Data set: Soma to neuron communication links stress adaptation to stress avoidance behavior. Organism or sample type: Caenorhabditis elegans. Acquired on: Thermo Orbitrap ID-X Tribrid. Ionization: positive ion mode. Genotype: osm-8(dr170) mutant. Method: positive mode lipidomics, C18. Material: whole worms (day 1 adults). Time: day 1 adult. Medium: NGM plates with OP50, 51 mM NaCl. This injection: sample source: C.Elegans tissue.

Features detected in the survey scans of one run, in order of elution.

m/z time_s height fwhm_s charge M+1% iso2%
788.521 485 7.9e5 9 1 48 14
354.373 485 4.7e5 8 - - -
813.539 485 3.9e5 8 1 39 22
824.591 485 1.9e5 6 - - -
802.596 486 3.3e5 14 1 47 -
788.005 486 1.7e5 9 - - -
788.256 486 1.1e5 9 - - -
736.491 488 1.2e5 6 1 51 -
442.280 488 8.3e4 81 - - -
839.555 489 3.0e5 9 1 53 -
786.507 489 1.8e5 8 1 40 -
776.520 489 1.6e5 12 1 34 -
745.719 489 1.1e5 9 - - -
993.621 489 1.0e5 6 3 136 -
745.970 489 8.8e4 9 - - -
705.554 491 1.9e5 9 1 45 -
888.560 494 3.7e5 8 1 53 -
836.580 494 1.8e5 11 1 61 -
435.381 495 2.6e5 8 - - -
760.549 495 1.6e5 12 - - -
395.388 495 1.2e5 6 - - -
750.528 495 1.1e5 6 - - -
313.163 495 9.1e4 49 - - -
439.230 495 8.4e4 44 - - -
362.254 497 1.5e5 303 - - -
357.152 497 1.1e5 23 - - -
472.327 497 1.1e5 234 - - -
412.306 497 1.0e5 9 - - -
454.462 498 1.6e5 6 - - -
788.543 498 8.8e4 8 - - -
797.544 500 1.9e5 8 - - -
434.311 500 1.4e5 140 - - -
718.619 500 1.3e5 6 - - -
427.378 500 9.7e4 29 - - -
427.230 501 8.9e4 108 - - -
392.264 503 3.5e5 300 - - -
480.478 504 7.3e5 8 1 35 -
390.249 504 4.9e5 510 - - -
800.544 504 1.9e5 9 - - -
486.343 504 8.2e4 96 - - -
818.569 506 3.4e5 9 1 57 -
767.614 506 1.3e5 6 - - -
433.254 506 9.9e4 132 - - -
447.347 507 3.2e5 9 - - -
492.405 507 1.7e5 11 1 36 -
432.223 507 8.4e4 120 - - -
814.596 509 2.8e5 11 1 60 -
411.420 509 2.3e5 8 - - -
752.522 509 1.7e5 8 1 55 -
410.399 509 1.2e5 12 - - -
726.505 509 1.1e5 9 - - -
851.251 509 1.0e5 9 - - -
524.343 509 8.9e4 82 - - -
888.622 510 3.9e5 11 1 73 20
850.251 510 1.1e5 9 - - -
450.233 510 9.6e4 154 - - -
852.249 510 9.2e4 6 - - -
802.536 512 2.5e5 21 1 55 -
902.575 512 1.2e5 11 - - -
281.248 512 9.8e4 338 - - -
850.606 512 9.5e4 9 - - -
762.507 513 7.7e5 8 1 47 -
514.483 513 3.2e5 8 1 37 -
362.298 513 2.8e5 6 2 33 -
919.530 517 1.5e5 8 - - -
299.185 517 1.1e5 243 - - -
724.491 518 2.6e5 8 - - -
674.475 518 1.5e5 9 1 53 -
897.548 518 1.2e5 6 - - -
797.544 518 1.1e5 9 - - -
886.514 520 6.6e5 11 1 72 26
858.482 520 5.6e5 11 1 61 26
928.561 520 1.3e5 11 1 65 -
388.269 521 3.1e5 412 - - -
899.509 521 2.9e5 11 1 72 26
446.311 521 2.3e5 338 - - -
776.544 521 1.8e5 9 - - -
863.437 521 1.2e5 9 1 60 -
414.285 521 1.1e5 341 - - -
334.222 523 4.1e5 440 - - -
827.555 523 2.6e5 9 - - -
430.280 523 2.0e5 287 - - -
466.301 524 2.1e5 292 - - -
712.491 524 1.5e5 9 - - -
828.552 529 6.2e5 9 1 64 -
878.575 529 1.1e5 6 - - -
858.800 529 1.1e5 11 - - -
424.363 529 9.0e4 106 - - -
330.264 529 8.4e4 189 - - -
864.622 530 2.5e5 8 1 74 -
793.508 530 1.7e5 8 - - -
879.659 530 1.2e5 8 - - -
896.538 532 1.4e5 8 - - -
815.037 532 1.3e5 6 - - -
874.557 532 1.3e5 17 - - -
830.511 532 1.2e5 8 1 62 -
804.046 532 1.1e5 6 - - -
888.623 532 9.5e4 6 - - -
859.050 532 8.5e4 11 - - -
743.541 533 3.8e5 12 1 23 -
814.594 533 2.2e5 8 1 48 -
771.563 533 1.0e5 6 - - -
852.551 535 2.5e5 8 1 51 -
762.564 535 1.5e5 8 - - -
711.542 535 1.2e5 8 - - -
840.551 535 8.7e4 11 - - -
724.491 536 2.0e5 9 1 49 -
1158.717 536 1.0e5 8 2 121 -
692.522 538 3.7e5 11 1 45 -
752.520 538 1.6e5 15 1 55 -
374.254 541 2.7e5 415 - - -
654.530 541 1.5e5 6 - - -
726.530 541 1.3e5 6 - - -
814.559 541 1.0e5 8 - - -
788.522 544 3.9e5 9 1 52 -
662.475 544 2.4e5 8 1 41 -
460.327 544 1.1e5 102 - - -
826.559 545 6.0e5 8 1 60 -
790.535 545 3.2e5 11 1 43 -
700.491 545 1.5e5 12 - - -
345.152 545 1.1e5 30 - - -
1144.730 545 9.3e4 11 - - -
455.225 545 8.9e4 29 - - -
770.560 547 5.9e5 11 1 21 -
750.507 547 2.6e5 9 1 42 -
1145.066 547 9.1e4 11 - - -
366.249 548 1.6e5 37 - - -
847.603 550 6.7e5 8 1 47 -
408.259 550 4.9e5 35 - - -
740.520 550 1.0e5 12 - - -
452.285 550 8.6e4 201 - - -
332.207 552 3.5e5 441 - - -
778.536 552 3.3e5 11 1 43 -
462.306 552 2.8e5 105 - - -
450.306 552 2.0e5 332 - - -
508.312 552 9.7e4 41 - - -
564.338 552 9.2e4 350 - - -
907.530 553 4.2e5 8 1 49 15
885.548 553 3.5e5 8 1 56 -
625.519 553 2.6e5 8 - - -
446.275 553 2.6e5 132 - - -
930.606 553 2.4e5 8 - - -
476.322 553 1.6e5 35 - - -
550.322 553 1.3e5 37 - - -
410.275 553 1.3e5 53 - - -
520.348 553 1.2e5 117 - - -
460.254 553 1.1e5 237 - - -
346.259 553 1.1e5 464 - - -
578.353 553 1.0e5 37 - - -
1088.683 553 9.9e4 9 - - -
496.312 553 9.5e4 287 - - -
712.491 555 2.0e5 8 1 47 -
1088.349 555 1.4e5 8 - - -
540.338 555 8.7e4 26 - - -
790.559 558 1.7e5 9 1 44 -
694.459 558 9.8e4 6 - - -
738.507 559 1.1e5 23 - - -
488.395 559 9.2e4 9 - - -
752.520 561 3.2e5 9 1 42 -
647.512 561 1.5e5 6 - - -
854.567 562 3.3e5 9 1 58 -
890.638 562 1.0e5 8 - - -
612.483 564 4.6e5 9 1 38 -
407.425 564 3.0e5 8 - - -
470.493 564 2.3e5 8 - - -
447.417 564 1.6e5 8 - - -
339.180 564 8.8e4 49 - - -
790.536 565 8.1e5 9 1 48 -
442.462 565 1.5e5 8 - - -
764.522 565 1.3e5 12 - - -
761.544 565 1.2e5 6 - - -
838.607 567 3.6e5 8 1 58 -
826.607 567 3.1e5 9 1 55 -
658.510 567 1.2e5 230 - - -
816.611 568 3.6e5 8 1 51 -
806.519 570 4.4e5 11 1 50 -
893.674 571 2.3e5 11 1 46 -
807.532 571 2.0e5 9 - - -
907.689 571 1.3e5 9 - - -
1220.844 571 9.9e4 6 - - -
778.535 573 3.2e5 9 1 39 -
844.525 573 1.8e5 9 1 61 -
814.606 573 1.8e5 9 - - -
818.061 573 1.7e5 6 - - -
829.053 573 1.4e5 8 - - -
910.553 573 1.3e5 9 - - -
923.684 573 1.2e5 8 1 52 -
650.476 573 8.5e4 6 - - -
688.491 574 2.3e5 9 1 35 -
262.165 574 9.9e4 311 - - -
472.290 574 8.7e4 96 - - -
512.467 576 4.9e5 8 1 36 -
492.316 577 1.4e5 62 - - -
703.575 579 4.0e5 11 1 40 -
840.622 579 2.7e5 9 1 41 -
805.554 579 2.4e5 18 - - -
520.312 579 1.7e5 26 - - -
578.353 579 1.2e5 58 - - -
269.139 579 1.1e5 106 - - -
787.619 580 5.8e5 8 1 52 -
811.559 580 2.3e5 8 1 45 -
426.270 580 1.3e5 56 - - -
403.233 580 9.5e4 61 - - -
764.543 582 5.8e5 11 1 49 -
785.603 582 3.8e5 8 1 49 -
758.581 582 3.4e5 9 - - -
1486.108 582 1.6e5 6 1 69 -
802.607 582 1.4e5 9 - - -
524.343 582 8.8e4 122 - - -
512.307 582 8.3e4 61 - - -
498.291 582 8.3e4 27 - - -
368.389 583 6.5e5 8 1 29 -
816.551 583 5.3e5 11 1 49 14
852.622 583 3.2e5 9 1 53 -
814.559 583 1.2e5 8 - - -
357.191 585 9.0e4 313 - - -
267.120 586 1.1e5 88 - - -
399.337 588 8.7e5 9 1 26 -
804.551 588 4.7e5 18 - - -
820.585 588 4.5e5 11 1 46 20
629.457 588 2.0e5 8 1 50 -
714.507 590 1.7e5 12 1 48 -
676.491 590 1.4e5 6 - - -
741.524 590 9.5e4 8 - - -
455.225 590 8.3e4 61 - - -
854.567 591 4.6e5 14 1 47 15
791.556 591 1.7e5 8 1 77 -
490.337 591 1.7e5 65 - - -
366.249 591 1.5e5 64 - - -
368.228 591 1.5e5 61 - - -
774.527 591 8.8e4 6 - - -
890.638 591 8.3e4 9 - - -
488.395 593 9.2e4 61 - - -
576.338 594 1.0e5 59 - - -
739.526 596 6.0e5 8 1 45 -
553.895 596 2.2e5 12 2 89 -
768.577 596 2.0e5 8 1 47 -
1106.783 596 1.8e5 8 1 73 -
916.591 596 1.3e5 8 - - -
488.322 597 1.5e5 62 - - -
407.247 597 1.3e5 61 - - -
688.491 599 2.5e5 9 1 43 -
404.264 600 4.9e5 411 - - -
479.392 600 9.1e4 88 - - -
726.507 602 3.3e5 12 1 46 -
640.588 602 1.5e5 11 1 46 -
749.543 602 1.4e5 6 - - -
760.488 603 4.0e5 9 1 46 -
703.575 603 4.0e5 9 1 37 -
546.364 603 9.8e4 59 - - -
417.260 603 9.1e4 47 - - -
251.128 603 8.3e4 97 - - -
802.607 605 5.4e5 8 1 47 -
841.570 605 5.2e5 8 1 55 -
1482.053 605 2.7e5 8 1 107 -
1488.100 605 1.9e5 6 1 87 -
869.601 605 1.3e5 8 - - -
846.525 605 8.7e4 8 - - -
786.599 605 8.6e4 6 - - -
775.559 606 1.9e5 12 - - -
804.551 608 5.7e5 11 1 51 -
778.559 608 3.2e5 11 1 62 -
840.622 608 2.7e5 11 1 47 -
427.251 609 6.3e5 11 1 19 14
604.370 609 5.7e5 11 1 48 -
587.343 609 3.5e5 11 1 39 -
786.504 609 3.1e5 11 1 49 -
632.401 609 2.1e5 9 1 48 -
714.507 609 2.0e5 11 1 52 -
609.325 609 1.7e5 11 1 60 -
569.333 609 1.5e5 9 - - -
781.645 609 8.4e4 8 - - -
735.601 611 3.1e5 8 1 33 -
257.168 611 8.9e4 78 - - -
852.622 614 4.3e5 11 1 44 -
743.556 614 1.6e5 8 - - -
851.634 614 8.3e4 6 - - -
880.591 615 1.8e5 14 1 63 -
828.623 615 1.6e5 9 1 55 -
867.641 615 1.2e5 24 - - -
792.551 617 4.9e5 11 1 51 -
683.464 617 2.0e5 11 - - -
752.522 618 4.6e5 12 1 50 -
916.591 618 1.1e5 6 - - -
702.507 620 3.2e5 9 1 45 -
421.263 620 1.2e5 61 - - -
328.212 621 1.3e5 68 - - -
664.491 621 1.0e5 6 - - -
394.280 621 8.8e4 56 - - -
715.510 621 8.2e4 6 - - -
726.507 623 1.3e5 12 - - -
1006.767 625 3.3e5 9 1 59 25
733.585 625 2.7e5 9 1 42 -
503.887 625 1.7e5 9 2 76 -
465.289 625 8.7e4 59 - - -
866.638 626 2.0e5 26 - - -
828.574 626 1.0e5 8 - - -
924.269 626 1.0e5 8 1 81 -
851.635 628 6.8e5 9 1 52 -
706.538 628 2.9e5 11 1 50 -
779.555 628 1.6e5 9 1 57 -
336.238 628 1.3e5 61 - - -
345.152 628 8.3e4 12 - - -
676.491 629 6.7e5 9 1 36 -
746.651 629 2.1e5 6 1 38 -
652.449 629 1.1e5 6 - - -
805.571 632 2.8e5 9 - - -
754.535 634 6.9e5 14 1 48 -
441.430 634 6.0e5 9 1 33 -
790.538 634 2.3e5 9 1 44 -
383.243 634 8.8e4 161 - - -
770.616 635 2.9e5 8 - - -
1464.100 635 1.2e5 6 1 95 -
808.525 635 9.8e4 8 1 78 -
874.554 635 8.4e4 8 - - -
790.607 637 5.4e5 9 1 41 -
816.552 637 3.3e5 9 1 47 -
796.699 637 2.9e5 8 1 62 -
852.622 637 2.8e5 8 1 58 -
1470.193 637 2.8e5 8 1 73 61
904.590 637 2.5e5 9 1 56 -
857.674 637 1.2e5 9 - - -
782.061 637 1.2e5 6 - - -
1476.286 638 3.3e5 6 1 94 48
878.638 638 1.9e5 9 1 57 -
388.800 638 1.1e5 6 - - -
759.621 638 1.1e5 8 - - -
343.212 638 9.7e4 256 - - -
736.488 643 8.8e4 6 - - -
739.598 644 3.8e5 9 1 53 -
763.559 644 2.1e5 11 1 41 -
934.514 646 1.1e5 6 - - -
804.575 646 9.8e4 11 - - -
762.504 646 8.9e4 6 - - -
766.559 646 8.4e4 9 - - -
789.575 647 2.2e5 8 - - -
780.551 649 8.0e5 14 1 46 -
792.575 649 2.5e5 9 1 55 -
564.338 649 9.0e4 56 - - -
306.227 649 8.3e4 11 - - -
816.623 650 2.9e5 11 1 53 -
720.554 650 1.4e5 14 1 55 -
856.582 652 2.2e5 11 1 66 -
374.290 652 1.1e5 24 - - -
892.654 652 1.1e5 6 - - -
403.233 652 8.4e4 59 - - -
774.504 653 4.8e5 9 1 41 -
352.233 653 3.2e5 23 - - -
424.254 653 1.8e5 20 - - -
466.301 653 1.7e5 24 - - -
414.249 653 1.1e5 364 - - -
522.291 653 1.0e5 99 - - -
452.285 653 9.1e4 35 - - -
528.301 653 8.9e4 18 - - -
316.248 653 8.4e4 64 - - -
728.523 655 2.5e5 11 - - -
422.275 655 2.3e5 23 - - -
368.228 655 2.0e5 21 - - -
494.296 655 1.9e5 21 - - -
454.265 655 1.8e5 18 - - -
385.183 655 1.5e5 37 - - -
422.239 655 1.5e5 15 - - -
339.141 655 1.4e5 21 - - -
480.317 655 1.2e5 24 - - -
413.178 655 1.2e5 8 - - -
442.265 655 1.0e5 15 - - -
552.338 655 9.8e4 40 - - -
327.141 655 9.5e4 62 - - -
271.115 655 9.4e4 26 - - -
387.200 655 9.1e4 26 - - -
518.296 655 8.8e4 65 - - -
578.353 655 8.7e4 23 - - -
309.131 655 8.4e4 38 - - -
439.230 655 8.4e4 18 - - -
804.551 656 3.4e5 6 1 42 -
478.301 656 2.8e5 21 - - -
438.270 656 2.0e5 21 - - -
397.183 656 1.9e5 11 - - -
459.220 656 1.8e5 9 - - -
357.152 656 1.7e5 9 - - -
504.317 656 1.6e5 55 - - -
419.189 656 1.5e5 6 - - -
345.152 656 1.5e5 8 - - -
482.296 656 1.4e5 21 - - -
415.194 656 1.4e5 9 - - -
443.225 656 1.4e5 12 - - -
411.199 656 1.4e5 8 - - -
431.189 656 1.3e5 6 - - -
499.252 656 1.2e5 15 - - -
353.157 656 1.2e5 18 - - -
455.225 656 1.2e5 14 - - -
403.194 656 1.2e5 6 - - -
641.302 656 1.1e5 6 - - -
438.233 656 1.1e5 49 - - -
283.115 656 1.1e5 24 - - -
426.270 656 1.1e5 26 - - -
473.236 656 1.0e5 6 - - -
592.333 656 1.0e5 24 - - -
401.178 656 1.0e5 9 - - -
464.249 656 1.0e5 432 - - -
